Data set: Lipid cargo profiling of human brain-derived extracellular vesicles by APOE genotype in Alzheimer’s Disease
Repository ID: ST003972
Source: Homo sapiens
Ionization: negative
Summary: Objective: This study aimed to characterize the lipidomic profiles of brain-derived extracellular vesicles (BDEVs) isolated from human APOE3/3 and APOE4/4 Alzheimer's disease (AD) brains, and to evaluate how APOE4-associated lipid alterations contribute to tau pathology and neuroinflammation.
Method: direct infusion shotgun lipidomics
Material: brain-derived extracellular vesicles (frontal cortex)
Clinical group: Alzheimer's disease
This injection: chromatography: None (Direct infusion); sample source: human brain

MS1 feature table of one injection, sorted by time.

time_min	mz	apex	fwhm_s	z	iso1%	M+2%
2.62	742.498	1.0e5	18	-	-	-
2.62	899.530	1.0e5	4	-	-	-
2.62	726.481	9.3e4	9	-	-	-
2.62	674.268	9.2e4	11	-	-	-
2.62	902.606	9.0e4	24	-	-	-
2.62	570.466	9.0e4	16	-	-	-
2.62	867.595	8.8e4	7	-	-	-
2.62	863.639	8.7e4	9	-	-	-
2.62	594.341	8.5e4	14	-	-	-
2.62	795.519	8.1e4	4	-	-	-
2.62	659.538	7.7e4	5	-	-	-
2.62	847.663	7.6e4	6	-	-	-
2.62	653.331	7.4e4	8	-	-	-
2.62	800.509	7.2e4	10	-	-	-
2.62	827.522	7.0e4	2	-	-	-
2.62	763.526	6.9e4	15	-	-	-
2.62	807.502	6.9e4	16	-	-	-
2.62	804.539	6.5e4	7	-	-	-
2.62	798.530	6.4e4	4	-	-	-
2.62	986.935	6.2e4	4	-	-	-
2.62	853.509	5.4e4	3	-	-	-
2.62	744.954	5.4e4	12	-	-	-
2.62	683.577	4.8e4	7	-	-	-
2.62	782.532	9.8e4	5	-	-	-
2.62	822.530	7.9e4	7	1	73	-
2.62	592.363	5.7e4	8	-	-	-
2.64	850.647	1.3e5	7	-	-	-
2.64	785.463	6.1e4	10	-	-	-
2.64	599.321	5.7e4	10	-	-	-
2.64	860.674	5.6e4	8	-	-	-
2.64	754.516	4.5e4	7	-	-	-
2.65	808.511	5.6e4	8	-	-	-
2.67	820.546	3.9e4	7	-	-	-
2.68	701.532	1.3e5	2	-	-	-
2.68	711.981	1.1e5	15	-	-	-
2.68	798.563	1.0e5	3	-	-	-
2.68	833.553	1.0e5	6	-	-	-
2.68	723.517	8.9e4	5	-	-	-
2.68	850.636	7.1e4	3	-	-	-
2.68	809.532	7.1e4	4	-	-	-
2.68	736.487	7.0e4	5	-	-	-
2.68	866.520	6.6e4	5	-	-	-
2.68	585.328	6.6e4	9	-	-	-
2.68	682.508	6.4e4	5	-	-	-
2.68	835.647	6.2e4	9	-	-	-
2.68	741.472	6.2e4	7	-	-	-
2.68	660.554	6.1e4	6	-	-	-
2.68	854.520	5.8e4	8	-	-	-
2.68	669.579	5.7e4	20	-	-	-
2.68	628.526	5.5e4	6	-	-	-
2.68	631.334	5.1e4	12	-	-	-
2.68	594.380	4.8e4	3	-	-	-
2.68	779.544	4.7e4	8	-	-	-
2.68	669.459	4.6e4	3	-	-	-
2.69	672.588	5.0e4	4	-	-	-
2.69	858.624	5.9e4	10	-	-	-
2.70	787.856	5.7e4	28	-	-	-
2.70	986.936	4.4e4	7	-	-	-
2.70	937.943	3.6e4	5	-	-	-
2.70	854.501	3.2e4	5	-	-	-
2.71	711.479	1.4e5	2	-	-	-
2.71	892.646	1.2e5	5	-	-	-
2.71	863.639	9.9e4	3	-	-	-
2.71	900.526	8.9e4	5	-	-	-
2.71	701.495	6.3e4	6	-	-	-
2.71	792.938	6.1e4	12	-	-	-
2.71	819.535	6.0e4	4	-	-	-
2.71	834.565	5.5e4	7	-	-	-
2.71	694.957	5.5e4	4	-	-	-
2.71	915.644	5.3e4	6	-	-	-
2.71	930.635	5.2e4	6	-	-	-
2.71	950.533	5.2e4	3	-	-	-
2.71	865.503	4.9e4	5	-	-	-
2.71	799.586	4.7e4	2	-	-	-
2.71	556.305	4.7e4	9	-	-	-
2.71	724.529	4.3e4	5	-	-	-
2.72	592.949	3.9e4	6	-	-	-
2.72	876.877	3.6e4	4	-	-	-
2.73	892.533	5.6e4	8	-	-	-
2.73	850.559	4.6e4	9	-	-	-
2.73	660.955	4.4e4	15	-	-	-
2.73	853.509	4.2e4	5	-	-	-
2.78	638.304	3.1e4	6	-	-	-
2.78	706.439	2.9e4	2	-	-	-
2.79	823.627	4.3e4	4	-	-	-
2.79	754.516	4.0e4	6	-	-	-
2.79	632.492	3.9e4	7	-	-	-
2.80	984.827	2.6e4	4	-	-	-
2.81	627.339	4.2e4	6	-	-	-
2.81	860.674	4.1e4	3	-	-	-
2.81	599.529	4.1e4	7	-	-	-
2.81	728.525	3.7e4	3	-	-	-
2.81	728.496	3.6e4	5	-	-	-
2.82	630.551	4.6e4	6	-	-	-
2.82	954.843	4.2e4	6	-	-	-
2.83	871.951	3.2e4	5	-	-	-
2.84	639.297	2.7e4	3	-	-	-
2.86	778.538	1.1e5	8	-	-	-
2.86	736.989	6.8e4	8	-	-	-
2.86	703.521	6.2e4	15	-	-	-
